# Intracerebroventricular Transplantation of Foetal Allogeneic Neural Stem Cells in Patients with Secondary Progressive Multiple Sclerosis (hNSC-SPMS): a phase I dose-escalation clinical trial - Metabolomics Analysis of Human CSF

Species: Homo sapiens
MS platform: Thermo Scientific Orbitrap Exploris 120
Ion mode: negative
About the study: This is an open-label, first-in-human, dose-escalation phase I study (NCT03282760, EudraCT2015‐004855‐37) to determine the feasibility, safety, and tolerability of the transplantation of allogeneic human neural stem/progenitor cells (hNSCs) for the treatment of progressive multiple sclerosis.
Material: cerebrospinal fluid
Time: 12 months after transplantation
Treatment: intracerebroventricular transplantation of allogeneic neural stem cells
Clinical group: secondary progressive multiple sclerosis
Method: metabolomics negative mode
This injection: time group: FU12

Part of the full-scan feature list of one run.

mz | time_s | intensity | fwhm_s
279.0126 | 116 | 1.0e6 | 1
301.0057 | 116 | 8.4e5 | 1
288.0437 | 116 | 4.4e5 | 1
278.0150 | 116 | 3.3e5 | 2
373.0452 | 116 | 3.2e5 | 1
147.0281 | 116 | 2.2e5 | 1
302.0051 | 116 | 2.0e5 | 1
375.0245 | 116 | 1.7e5 | 2
303.0025 | 116 | 1.2e5 | 2
281.0095 | 116 | 1.1e5 | 2
82.9542 | 116 | 1.0e5 | 8
525.2012 | 116 | 7.4e4 | 4
142.9752 | 116 | 7.0e4 | 10
289.1657 | 116 | 6.7e4 | 4
303.0570 | 116 | 6.3e4 | 2
317.0371 | 116 | 1.4e5 | 3
238.1018 | 116 | 1.0e5 | 8
331.1763 | 116 | 9.8e4 | 2
377.0038 | 116 | 9.0e4 | 3
284.1074 | 116 | 9.0e4 | 5
160.0378 | 116 | 8.6e4 | 46
145.0504 | 116 | 7.0e4 | 6
357.0138 | 116 | 6.9e4 | 7
150.0092 | 116 | 1.2e6 | 1
212.0459 | 116 | 1.0e6 | 1
353.0136 | 116 | 5.7e5 | 2
91.0220 | 116 | 4.1e5 | 1
309.1381 | 116 | 2.6e5 | 1
74.9908 | 116 | 2.2e5 | 1
142.0203 | 116 | 2.1e5 | 8
235.1192 | 116 | 1.9e5 | 1
156.9909 | 116 | 1.5e5 | 6
380.0326 | 116 | 1.5e5 | 2
355.1949 | 116 | 1.1e5 | 2
818.5551 | 116 | 8.9e4 | 3
118.9328 | 116 | 8.4e4 | 8
215.0328 | 116 | 7.5e4 | 6
128.0047 | 116 | 6.5e4 | 7
297.0751 | 117 | 1.1e6 | 1
89.0244 | 117 | 1.0e6 | 6
262.0979 | 117 | 6.8e5 | 1
329.1970 | 117 | 3.4e5 | 2
177.0406 | 117 | 2.0e5 | 2
315.1451 | 117 | 1.6e5 | 3
193.0870 | 117 | 1.2e5 | 2
251.1289 | 117 | 1.1e5 | 2
209.1184 | 117 | 1.1e5 | 3
358.9932 | 117 | 1.1e5 | 3
131.0350 | 117 | 1.0e5 | 14
360.0663 | 117 | 9.0e4 | 2
181.0870 | 117 | 8.0e4 | 16
270.2074 | 117 | 6.6e4 | 2
300.0256 | 117 | 8.6e5 | 2
237.0620 | 117 | 4.2e5 | 1
309.1531 | 117 | 1.9e5 | 1
205.0870 | 117 | 1.1e5 | 1
361.1504 | 117 | 9.8e4 | 2
302.0226 | 117 | 8.4e4 | 2
122.0248 | 117 | 7.6e4 | 7
111.0088 | 117 | 7.1e4 | 6
279.0126 | 117 | 9.3e5 | 1
305.0315 | 117 | 7.5e5 | 1
291.0158 | 117 | 7.3e5 | 1
301.0057 | 117 | 6.8e5 | 1
447.0641 | 117 | 6.1e5 | 1
226.0072 | 117 | 5.7e5 | 1
227.0412 | 117 | 5.3e5 | 1
144.0455 | 117 | 4.1e5 | 2
181.0358 | 117 | 3.9e5 | 1
269.0339 | 117 | 3.8e5 | 2
227.0219 | 117 | 3.3e5 | 1
289.0413 | 117 | 3.1e5 | 2
169.0870 | 117 | 3.1e5 | 2
135.0452 | 117 | 1.9e5 | 1
313.1145 | 117 | 1.8e5 | 9
167.0201 | 117 | 1.8e5 | 1
319.1039 | 117 | 1.3e5 | 1
282.9949 | 117 | 1.2e5 | 2
136.8630 | 117 | 1.2e5 | 3
74.9900 | 117 | 1.1e5 | 2
228.9905 | 117 | 1.1e5 | 5
375.1659 | 117 | 9.0e4 | 4
793.1679 | 117 | 6.4e4 | 6
222.1211 | 117 | 6.8e5 | 11
601.3229 | 117 | 3.3e5 | 1
521.1372 | 117 | 2.6e5 | 17
295.0859 | 117 | 1.7e5 | 9
99.0452 | 117 | 1.0e5 | 8
174.8872 | 117 | 8.1e4 | 6
101.0608 | 117 | 7.9e4 | 3
168.0302 | 118 | 5.7e5 | 1
462.1157 | 118 | 1.8e5 | 17
208.1055 | 118 | 1.3e5 | 8
855.6596 | 118 | 6.7e4 | 8
509.1189 | 118 | 6.5e4 | 1
222.1248 | 118 | 1.2e6 | 11
283.1039 | 118 | 5.2e5 | 10
271.1551 | 118 | 2.0e5 | 2
253.0933 | 118 | 1.9e5 | 11
182.9886 | 118 | 1.6e5 | 2
446.1704 | 118 | 1.2e5 | 12
522.2378 | 118 | 7.8e4 | 3
237.0984 | 118 | 9.8e5 | 10
155.0713 | 118 | 1.3e5 | 2
323.1688 | 118 | 1.3e5 | 2
273.0752 | 118 | 1.1e5 | 8
401.2181 | 118 | 8.6e4 | 4
301.0601 | 118 | 1.0e6 | 1
421.2233 | 118 | 3.9e5 | 1
359.0655 | 118 | 3.5e5 | 9
150.9888 | 118 | 3.4e5 | 1
226.9869 | 118 | 3.1e5 | 1
407.2076 | 118 | 3.0e5 | 1
235.0647 | 118 | 2.0e5 | 1
256.1918 | 118 | 1.8e5 | 1
279.1636 | 119 | 1.0e6 | 1
299.0265 | 119 | 9.1e5 | 1
138.0197 | 119 | 5.6e5 | 2
379.1560 | 119 | 2.6e5 | 1
136.8632 | 119 | 1.8e5 | 2
167.8367 | 119 | 1.4e5 | 4
277.1444 | 119 | 1.4e5 | 1
420.1524 | 119 | 9.5e4 | 12
141.0921 | 119 | 8.6e4 | 4
482.2545 | 119 | 8.1e4 | 5
411.0939 | 119 | 7.9e4 | 1
329.2334 | 119 | 2.4e5 | 2
163.0401 | 119 | 1.0e5 | 5
305.2156 | 119 | 8.5e5 | 1
284.2676 | 119 | 1.5e5 | 10
297.2071 | 119 | 8.7e4 | 1
161.1003 | 119 | 7.6e5 | 7
253.0753 | 119 | 2.0e5 | 1
277.1806 | 119 | 1.2e5 | 1
366.2682 | 119 | 7.4e4 | 4
445.2962 | 119 | 7.1e4 | 1
872.6940 | 119 | 6.7e4 | 5
332.1739 | 120 | 1.0e5 | 2
583.2561 | 120 | 1.0e5 | 1
191.0563 | 120 | 7.9e4 | 2
443.2421 | 120 | 2.4e5 | 11
393.1716 | 120 | 2.1e5 | 1
383.0444 | 120 | 1.9e5 | 1
443.0656 | 120 | 1.6e5 | 1
129.0921 | 120 | 1.5e5 | 3
227.2017 | 120 | 1.0e5 | 14
337.1845 | 120 | 1.0e5 | 2
239.0234 | 120 | 9.3e4 | 1
114.9363 | 120 | 6.9e4 | 4
303.1814 | 120 | 6.8e4 | 3
94.9806 | 120 | 6.8e4 | 4
397.2266 | 120 | 1.2e6 | 1
149.0608 | 120 | 1.2e6 | 2
150.0019 | 120 | 6.6e5 | 2
161.1004 | 120 | 6.3e5 | 3
212.8347 | 120 | 2.0e5 | 4
214.8329 | 120 | 1.8e5 | 4
125.8990 | 120 | 1.5e5 | 9
237.0442 | 120 | 1.1e5 | 1
169.8337 | 120 | 9.3e4 | 9
371.0839 | 120 | 9.2e4 | 12
258.1792 | 120 | 8.9e4 | 2
573.3290 | 120 | 6.5e4 | 2
871.6901 | 121 | 9.5e4 | 8
227.7936 | 121 | 9.1e4 | 9
353.0137 | 121 | 1.3e6 | 1
199.1340 | 121 | 7.1e5 | 2
318.0361 | 121 | 5.8e5 | 1
355.0106 | 121 | 5.0e5 | 1
178.0768 | 121 | 4.8e5 | 1
261.0984 | 121 | 4.7e5 | 2
441.2529 | 121 | 4.3e5 | 1
275.1141 | 121 | 3.7e5 | 2
319.0339 | 121 | 3.6e5 | 1
321.1195 | 121 | 3.0e5 | 1
365.0393 | 121 | 3.0e5 | 1
329.2883 | 121 | 2.5e5 | 7
192.0667 | 121 | 2.2e5 | 1
415.2338 | 121 | 2.0e5 | 1
380.0326 | 121 | 1.8e5 | 1
269.2122 | 121 | 1.2e5 | 7
171.1391 | 121 | 1.0e5 | 11
870.5474 | 121 | 9.4e4 | 6
269.1759 | 121 | 9.1e4 | 4
257.1758 | 121 | 3.9e5 | 2
302.0050 | 121 | 3.7e5 | 1
347.0111 | 121 | 3.4e5 | 1
241.1081 | 121 | 1.5e5 | 2
431.0323 | 121 | 1.1e5 | 3
430.1823 | 121 | 8.1e4 | 8
871.6258 | 121 | 8.0e4 | 7
257.1033 | 121 | 7.0e4 | 4
503.1626 | 121 | 6.4e4 | 4
403.1969 | 121 | 2.1e5 | 2
313.0422 | 121 | 2.0e5 | 2
389.1817 | 121 | 1.9e5 | 1
409.2362 | 121 | 1.9e5 | 1
336.9825 | 121 | 1.8e5 | 1
869.6107 | 121 | 1.5e5 | 9
358.9932 | 121 | 1.2e5 | 2
